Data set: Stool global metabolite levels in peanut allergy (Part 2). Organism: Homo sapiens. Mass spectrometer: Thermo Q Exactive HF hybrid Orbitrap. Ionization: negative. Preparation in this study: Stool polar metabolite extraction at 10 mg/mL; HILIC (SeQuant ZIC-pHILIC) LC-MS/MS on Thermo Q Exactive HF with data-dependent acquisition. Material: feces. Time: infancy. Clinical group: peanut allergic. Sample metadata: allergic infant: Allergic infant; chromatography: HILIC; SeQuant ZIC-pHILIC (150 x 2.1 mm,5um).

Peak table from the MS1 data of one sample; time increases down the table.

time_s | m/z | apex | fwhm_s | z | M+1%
352 | 331.0841 | 6.2e4 | 14 | - | -
352 | 335.0981 | 5.9e4 | 18 | - | -
352 | 127.0391 | 5.9e4 | 31 | - | -
352 | 264.0911 | 5.8e4 | 26 | - | -
352 | 173.0036 | 5.5e4 | 21 | - | -
352 | 285.0617 | 4.9e4 | 16 | - | -
352 | 144.0376 | 4.7e4 | 21 | - | -
352 | 178.5949 | 4.7e4 | 24 | - | -
352 | 112.0160 | 4.6e4 | 16 | - | -
354 | 194.0414 | 1.8e5 | 30 | 2 | 28
354 | 267.6575 | 1.7e5 | 19 | - | -
354 | 115.0393 | 1.6e5 | 11 | - | -
354 | 111.0405 | 1.4e5 | 9 | - | -
354 | 245.1291 | 1.1e5 | 22 | - | -
354 | 263.5789 | 7.5e4 | 22 | - | -
354 | 96.9687 | 7.2e4 | 66 | - | -
354 | 245.0665 | 7.1e4 | 34 | - | -
354 | 161.5309 | 5.4e4 | 24 | - | -
354 | 157.0693 | 5.0e4 | 13 | - | -
354 | 224.0411 | 4.4e4 | 8 | - | -
355 | 289.0035 | 1.7e5 | 37 | - | -
355 | 288.0841 | 1.7e5 | 26 | - | -
355 | 459.1312 | 9.5e4 | 16 | - | -
355 | 501.2640 | 6.9e4 | 18 | - | -
355 | 287.1614 | 6.0e4 | 16 | - | -
355 | 326.9863 | 5.3e4 | 14 | - | -
355 | 455.2217 | 4.8e4 | 6 | - | -
355 | 129.0911 | 4.7e4 | 11 | - | -
356 | 249.0626 | 3.1e5 | 19 | - | -
356 | 266.0598 | 2.6e5 | 27 | - | -
356 | 433.2376 | 2.4e5 | 42 | - | -
356 | 387.1408 | 2.2e5 | 19 | 1 | 23
356 | 226.0847 | 1.8e5 | 36 | - | -
356 | 72.9919 | 1.6e5 | 21 | - | -
356 | 147.0657 | 1.6e5 | 7 | - | -
356 | 152.0345 | 8.9e4 | 18 | - | -
356 | 194.0679 | 7.9e4 | 21 | - | -
356 | 476.2252 | 7.8e4 | 18 | - | -
356 | 75.0076 | 7.4e4 | 16 | - | -
356 | 91.0390 | 7.3e4 | 44 | - | -
356 | 201.0401 | 6.7e4 | 19 | - | -
356 | 211.0608 | 6.7e4 | 45 | - | -
356 | 513.1719 | 6.4e4 | 18 | - | -
356 | 203.0556 | 6.1e4 | 26 | - | -
356 | 218.0668 | 5.9e4 | 21 | - | -
356 | 128.0344 | 5.3e4 | 8 | - | -
356 | 232.0539 | 5.2e4 | 15 | - | -
356 | 181.0169 | 5.1e4 | 6 | - | -
356 | 385.1141 | 5.1e4 | 18 | - | -
356 | 243.0985 | 4.5e4 | 18 | - | -
358 | 161.0071 | 3.3e5 | 26 | - | -
358 | 335.0648 | 1.3e5 | 34 | - | -
358 | 130.0865 | 1.2e5 | 18 | - | -
358 | 491.1523 | 1.0e5 | 21 | - | -
358 | 114.0551 | 7.6e4 | 8 | - | -
358 | 131.0706 | 6.8e4 | 26 | - | -
358 | 95.9792 | 6.2e4 | 33 | - | -
358 | 168.0658 | 6.0e4 | 21 | - | -
358 | 344.1280 | 5.6e4 | 11 | - | -
358 | 299.1361 | 4.9e4 | 8 | - | -
360 | 389.0914 | 8.3e4 | 29 | - | -
360 | 160.5608 | 5.7e4 | 19 | - | -
360 | 241.0542 | 5.5e4 | 24 | - | -
360 | 441.1513 | 5.4e4 | 8 | - | -
360 | 287.1250 | 5.0e4 | 9 | - | -
360 | 238.1087 | 4.4e4 | 11 | - | -
360 | 178.0504 | 4.4e4 | 14 | - | -
361 | 100.9846 | 3.0e5 | 26 | - | -
361 | 231.0507 | 3.0e5 | 31 | - | -
361 | 225.0254 | 3.0e5 | 30 | 1 | 10
361 | 225.1478 | 2.8e5 | 13 | - | -
361 | 181.0977 | 2.7e5 | 35 | - | -
361 | 293.1003 | 2.1e5 | 21 | - | -
361 | 217.1190 | 1.7e5 | 52 | - | -
361 | 361.1502 | 1.7e5 | 37 | - | -
361 | 216.0874 | 1.5e5 | 28 | - | -
361 | 157.1228 | 1.4e5 | 74 | - | -
361 | 269.1253 | 7.8e4 | 23 | - | -
361 | 198.5782 | 7.1e4 | 10 | - | -
361 | 113.0236 | 6.8e4 | 28 | - | -
361 | 235.1701 | 6.7e4 | 11 | - | -
361 | 160.4266 | 6.5e4 | 11 | - | -
361 | 114.9354 | 5.8e4 | 10 | - | -
361 | 224.2886 | 5.2e4 | 43 | - | -
361 | 341.1467 | 4.7e4 | 10 | - | -
361 | 171.0769 | 4.6e4 | 13 | - | -
363 | 134.0463 | 1.7e5 | 16 | - | -
363 | 160.0610 | 9.3e4 | 16 | - | -
363 | 115.0756 | 8.9e4 | 16 | - | -
363 | 160.0399 | 6.6e4 | 17 | - | -
363 | 266.0897 | 6.5e4 | 16 | - | -
363 | 265.0929 | 5.7e4 | 28 | - | -
363 | 432.1412 | 4.9e4 | 15 | - | -
365 | 144.0448 | 1.0e5 | 17 | - | -
365 | 201.0763 | 6.4e4 | 18 | - | -
365 | 164.0710 | 5.7e4 | 13 | - | -
365 | 227.0553 | 5.1e4 | 13 | - | -
365 | 224.0562 | 4.8e4 | 18 | - | -
365 | 132.0116 | 4.5e4 | 11 | - | -
366 | 73.0392 | 3.1e5 | 10 | - | -
